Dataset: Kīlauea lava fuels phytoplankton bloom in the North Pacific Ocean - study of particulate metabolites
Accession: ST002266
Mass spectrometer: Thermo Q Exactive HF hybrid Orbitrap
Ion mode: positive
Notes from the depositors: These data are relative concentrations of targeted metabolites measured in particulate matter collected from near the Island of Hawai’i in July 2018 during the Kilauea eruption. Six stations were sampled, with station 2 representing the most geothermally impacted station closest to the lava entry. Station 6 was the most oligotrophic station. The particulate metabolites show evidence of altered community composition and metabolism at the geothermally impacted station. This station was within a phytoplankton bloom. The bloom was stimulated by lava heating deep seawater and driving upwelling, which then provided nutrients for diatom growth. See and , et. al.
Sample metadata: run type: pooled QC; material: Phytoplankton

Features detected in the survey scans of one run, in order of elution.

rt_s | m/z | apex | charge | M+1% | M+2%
635 | 195.994 | 2.4e5 | - | - | -
635 | 141.984 | 1.2e5 | - | - | -
635 | 111.519 | 6.7e4 | - | - | -
635 | 113.518 | 5.4e4 | - | - | -
635 | 101.980 | 3.9e4 | - | - | -
635 | 114.017 | 3.6e4 | - | - | -
635 | 195.032 | 5.5e4 | - | - | -
635 | 139.005 | 3.3e4 | - | - | -
636 | 250.988 | 3.4e4 | - | - | -
636 | 222.577 | 6.6e4 | - | - | -
637 | 129.536 | 3.6e4 | - | - | -
637 | 111.021 | 7.2e5 | - | - | -
637 | 321.243 | 5.6e4 | - | - | -
637 | 99.014 | 4.5e4 | - | - | -
638 | 156.991 | 3.0e5 | - | - | -
638 | 102.092 | 7.3e4 | - | - | -
638 | 122.558 | 4.6e4 | - | - | -
638 | 144.996 | 4.3e4 | - | - | -
638 | 112.519 | 3.9e4 | - | - | -
638 | 139.030 | 3.4e4 | - | - | -
639 | 188.563 | 1.7e5 | - | - | -
640 | 110.011 | 3.6e4 | - | - | -
641 | 343.154 | 2.4e5 | 1 | 24 | -
641 | 388.212 | 5.9e4 | - | - | -
641 | 232.081 | 3.5e4 | - | - | -
641 | 163.075 | 5.6e5 | 1 | 11 | -
641 | 105.034 | 1.0e5 | - | - | -
641 | 102.026 | 6.1e4 | - | - | -
641 | 111.021 | 7.9e5 | - | - | -
641 | 365.136 | 2.2e5 | 1 | 24 | -
641 | 360.181 | 1.7e5 | - | - | -
642 | 175.913 | 4.7e4 | - | - | -
642 | 99.014 | 4.6e4 | - | - | -
642 | 144.993 | 3.9e4 | - | - | -
642 | 383.839 | 3.8e4 | - | - | -
642 | 361.184 | 4.4e4 | - | - | -
643 | 293.930 | 4.7e4 | - | - | -
643 | 277.180 | 6.0e4 | - | - | -
644 | 279.159 | 2.4e5 | 1 | 21 | -
644 | 169.009 | 5.9e4 | - | - | -
